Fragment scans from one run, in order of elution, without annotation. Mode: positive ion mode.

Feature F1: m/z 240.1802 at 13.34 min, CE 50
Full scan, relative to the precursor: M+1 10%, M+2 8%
```text
72.9236	100
137.3445	96
```

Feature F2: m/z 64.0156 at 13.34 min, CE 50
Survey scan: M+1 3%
```text
41.7768	100
57.8865	95
58.4285	87
44.3575	83
41.8276	81
44.5693	78
54.9024	78
56.4882	78
40.4063	77
53.3603	72
52.7603	72
59.8130	71
43.2352	71
52.0056	70
43.0571	69
45.9675	68
55.9135	65
56.0881	61
```

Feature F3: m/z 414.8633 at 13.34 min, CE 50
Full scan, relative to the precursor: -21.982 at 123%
```text
167.4046	100
94.2886	96
69.0051	86
93.9268	84
72.6383	81
347.8739	78
```

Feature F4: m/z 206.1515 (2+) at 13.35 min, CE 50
```text
206.1518	100
84.0808	50
58.0651	42
384.0119	31
99.6470	30
58.5926	29
146.9708	28
```

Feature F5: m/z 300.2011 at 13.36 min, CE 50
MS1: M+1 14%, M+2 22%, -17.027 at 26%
```text
61.6730	100
244.9649	90
132.6224	87
74.9886	87
53.0490	86
68.6272	83
50.7776	81
```

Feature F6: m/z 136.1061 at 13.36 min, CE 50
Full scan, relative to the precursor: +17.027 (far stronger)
```text
89.0974	100
136.1061	32
```

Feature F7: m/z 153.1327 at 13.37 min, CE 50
```text
89.0974	100
136.1063	22
153.1336	3
59.0594	2
```

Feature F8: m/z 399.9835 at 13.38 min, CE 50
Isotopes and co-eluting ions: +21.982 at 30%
```text
302.0087	100
173.5349	82
345.2001	68
69.4043	68
104.7956	67
313.7681	67
131.4441	62
62.7182	62
188.6022	60
```

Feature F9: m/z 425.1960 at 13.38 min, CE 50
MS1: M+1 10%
```text
219.0694	100
50.7186	57
106.1413	56
97.5321	55
118.2216	49
102.7791	47
```

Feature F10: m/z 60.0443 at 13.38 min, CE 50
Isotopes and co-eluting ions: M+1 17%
```text
60.0443	100
43.0178	36
42.0338	3
45.9922	1
```

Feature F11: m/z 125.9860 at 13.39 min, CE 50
```text
108.0445	100
80.0496	25
48.4208	22
96.2400	21
```

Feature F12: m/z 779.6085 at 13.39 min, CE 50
```text
645.4767	100
489.1527	93
```

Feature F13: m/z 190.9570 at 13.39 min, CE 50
```text
108.9039	100
100.0964	62
171.3163	58
51.2090	57
74.1888	56
68.1458	54
56.8655	53
```

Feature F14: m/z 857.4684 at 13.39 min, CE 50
```text
787.6601	100
```

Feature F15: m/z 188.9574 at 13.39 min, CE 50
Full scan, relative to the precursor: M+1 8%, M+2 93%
```text
106.9044	100
79.1158	79
63.6728	66
55.7498	61
47.5141	60
```

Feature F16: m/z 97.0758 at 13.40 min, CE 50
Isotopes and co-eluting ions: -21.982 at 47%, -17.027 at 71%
```text
97.0759	100
74.0189	12
```

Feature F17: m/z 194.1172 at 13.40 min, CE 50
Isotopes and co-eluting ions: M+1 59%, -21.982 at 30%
```text
135.0440	100
194.1170	42
58.0651	27
107.0493	23
```

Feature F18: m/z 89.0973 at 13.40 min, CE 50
```text
89.0975	100
59.0595	11
72.0807	3
66.0904	3
```

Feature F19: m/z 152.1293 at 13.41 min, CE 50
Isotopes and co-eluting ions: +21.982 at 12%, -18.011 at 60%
```text
88.0943	100
90.9239	29
125.7297	25
```

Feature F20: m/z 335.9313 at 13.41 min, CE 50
```text
271.8896	100
189.0278	87
124.0394	81
54.0084	76
```

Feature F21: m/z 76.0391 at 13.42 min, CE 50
```text
76.0391	100
72.8357	61
65.0779	51
```

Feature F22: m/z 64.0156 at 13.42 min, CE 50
```text
40.0287	100
52.1220	97
45.2221	88
60.4471	87
53.2366	85
40.8409	85
41.7574	85
46.2753	85
49.4521	82
54.5980	80
46.1126	79
49.7065	78
59.4758	77
50.9240	76
53.0867	75
51.0896	75
59.4348	75
42.5962	74
```

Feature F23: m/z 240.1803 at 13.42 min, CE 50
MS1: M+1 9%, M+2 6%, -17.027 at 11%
```text
61.8223	100
56.2621	91
65.5761	75
107.1681	75
100.7133	72
```

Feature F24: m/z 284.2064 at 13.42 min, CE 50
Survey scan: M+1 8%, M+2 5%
```text
94.1870	100
51.9366	78
220.9065	75
91.3653	73
179.3740	73
```

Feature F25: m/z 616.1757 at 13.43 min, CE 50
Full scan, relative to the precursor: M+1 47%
```text
616.1741	100
557.1622	93
498.1504	90
497.1419	76
316.6829	35
```

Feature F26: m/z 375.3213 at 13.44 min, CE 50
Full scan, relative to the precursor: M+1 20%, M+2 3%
```text
152.5137	100
230.0241	93
79.0555	86
160.6550	86
334.0190	84
```

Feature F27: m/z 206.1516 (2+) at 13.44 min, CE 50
```text
206.1526	100
84.0804	32
67.4265	27
140.2214	27
99.6519	24
```

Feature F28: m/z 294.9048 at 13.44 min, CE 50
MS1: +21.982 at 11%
```text
200.0993	100
253.8777	97
144.0116	92
294.9035	90
61.9210	89
```

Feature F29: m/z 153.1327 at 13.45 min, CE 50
```text
89.0974	100
136.1060	22
110.0948	4
```

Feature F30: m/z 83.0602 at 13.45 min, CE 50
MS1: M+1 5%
```text
42.0338	100
83.0602	36
```

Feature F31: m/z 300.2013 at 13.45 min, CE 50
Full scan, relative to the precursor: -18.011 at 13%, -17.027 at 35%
```text
89.0601	100
270.0399	99
93.7817	95
94.7512	91
69.3422	85
```

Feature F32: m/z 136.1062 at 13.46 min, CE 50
```text
89.0973	100
136.1071	22
97.1020	13
71.9896	13
```

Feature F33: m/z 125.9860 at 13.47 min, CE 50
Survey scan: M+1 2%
```text
108.0446	100
```

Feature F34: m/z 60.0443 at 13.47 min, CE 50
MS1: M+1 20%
```text
60.0443	100
43.0178	35
42.0338	2
57.0601	1
```

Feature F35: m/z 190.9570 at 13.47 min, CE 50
```text
108.9044	100
60.5077	67
62.1684	59
66.0286	56
51.0704	55
73.3440	55
```

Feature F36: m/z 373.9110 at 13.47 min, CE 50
```text
51.8106	100
82.1870	93
67.7841	87
```

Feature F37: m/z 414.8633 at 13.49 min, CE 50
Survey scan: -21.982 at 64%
```text
109.3466	100
299.0502	93
58.0839	87
112.5971	72
54.3402	72
```

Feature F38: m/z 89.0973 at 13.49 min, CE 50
```text
89.0977	100
72.0808	32
52.3190	27
49.7811	24
52.6837	24
```

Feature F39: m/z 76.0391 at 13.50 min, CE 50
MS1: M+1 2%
```text
76.0395	100
76.0945	59
75.6854	38
```

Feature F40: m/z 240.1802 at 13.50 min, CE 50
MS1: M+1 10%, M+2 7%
```text
104.0562	100
89.0594	88
195.2428	87
85.9191	86
161.8628	83
229.9543	81
127.9036	80
227.8397	80
232.1783	78
224.8807	77
154.8589	76
81.9784	76
170.1056	76
223.1635	75
76.9149	75
83.9096	74
148.0527	73
131.0999	72
```

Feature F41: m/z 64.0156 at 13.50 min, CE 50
```text
54.8670	100
```

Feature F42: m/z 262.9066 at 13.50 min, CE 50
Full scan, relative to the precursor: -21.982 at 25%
```text
164.9300	100
100.8060	29
107.6640	28
```

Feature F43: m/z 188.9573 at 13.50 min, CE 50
```text
106.9044	100
94.1443	88
96.2090	86
48.2943	84
62.0468	77
```

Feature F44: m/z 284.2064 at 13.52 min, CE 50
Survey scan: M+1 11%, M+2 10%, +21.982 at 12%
```text
114.8211	100
61.3162	90
62.4615	81
```

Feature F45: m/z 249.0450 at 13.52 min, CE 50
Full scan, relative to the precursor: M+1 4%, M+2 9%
```text
124.0183	100
77.0274	65
152.5505	61
124.2373	56
53.7133	56
```

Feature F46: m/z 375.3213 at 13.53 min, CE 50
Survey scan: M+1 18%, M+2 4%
```text
183.3095	100
74.7820	96
```

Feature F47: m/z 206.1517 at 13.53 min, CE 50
```text
110.1199	100
103.4289	98
206.1514	97
176.3583	93
98.1839	92
64.4128	92
95.2909	91
189.5006	89
```

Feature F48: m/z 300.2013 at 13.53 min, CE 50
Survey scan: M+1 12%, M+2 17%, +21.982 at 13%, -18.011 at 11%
```text
242.3631	100
159.3856	96
193.1817	94
114.4276	92
100.5136	81
224.6340	79
```

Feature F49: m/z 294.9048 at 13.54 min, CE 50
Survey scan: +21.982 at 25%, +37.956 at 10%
```text
67.0446	100
65.0281	98
68.8619	98
55.1316	97
87.0641	86
```

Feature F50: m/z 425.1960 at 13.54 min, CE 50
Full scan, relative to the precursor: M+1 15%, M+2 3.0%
```text
278.1432	100
95.0602	96
219.0706	81
235.0654	63
67.0414	47
75.9459	38
202.0460	37
247.7771	36
53.9294	36
```

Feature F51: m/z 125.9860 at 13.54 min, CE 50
```text
108.0445	100
84.9595	38
80.0490	27
106.9373	22
```

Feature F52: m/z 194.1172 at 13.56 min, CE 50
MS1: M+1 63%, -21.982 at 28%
```text
135.0441	100
194.1174	53
58.0651	31
107.0496	18
169.8313	6
```

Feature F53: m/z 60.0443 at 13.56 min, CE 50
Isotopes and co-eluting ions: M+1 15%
```text
60.0443	100
43.0178	36
42.0337	2
```

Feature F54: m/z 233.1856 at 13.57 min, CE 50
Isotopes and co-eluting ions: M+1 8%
```text
108.4270	100
81.9998	93
88.0050	86
```

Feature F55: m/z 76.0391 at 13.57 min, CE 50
```text
76.0392	100
45.8232	57
74.4609	56
41.5860	54
58.5551	53
63.1290	53
67.7249	52
71.2687	51
41.6868	51
41.2101	50
44.0560	50
43.6119	49
44.9935	49
59.1040	49
49.4288	49
64.0057	49
45.1623	49
64.1668	49
```

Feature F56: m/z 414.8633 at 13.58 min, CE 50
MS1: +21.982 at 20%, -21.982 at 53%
```text
167.4865	100
125.4142	97
222.2365	96
108.3094	94
77.2879	93
202.2390	91
69.1191	90
73.0133	90
```

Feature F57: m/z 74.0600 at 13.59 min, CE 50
```text
46.0651	100
74.0601	9
```

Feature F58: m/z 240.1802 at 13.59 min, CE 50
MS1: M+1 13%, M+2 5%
```text
189.7772	100
221.7284	94
128.8718	90
147.8276	89
100.3729	84
```

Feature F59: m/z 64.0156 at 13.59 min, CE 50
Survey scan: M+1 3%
```text
43.5287	100
50.0293	99
52.6347	98
57.7398	96
41.5081	96
47.5689	96
51.8926	93
43.5215	93
43.7640	90
42.4058	85
51.0010	84
50.6686	83
54.3288	82
54.7644	81
41.5529	81
42.6454	80
46.0883	80
57.2584	80
```

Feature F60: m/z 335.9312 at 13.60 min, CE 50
```text
271.8915	100
58.7869	87
65.9932	82
250.4150	81
```

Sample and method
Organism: Homo sapiens (uninfected)
MS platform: Thermo Orbitrap Exploris 240
Material: red blood cells
Health: uninfected
Treatment: vehicle (DMSO)
Time: 8 h
Run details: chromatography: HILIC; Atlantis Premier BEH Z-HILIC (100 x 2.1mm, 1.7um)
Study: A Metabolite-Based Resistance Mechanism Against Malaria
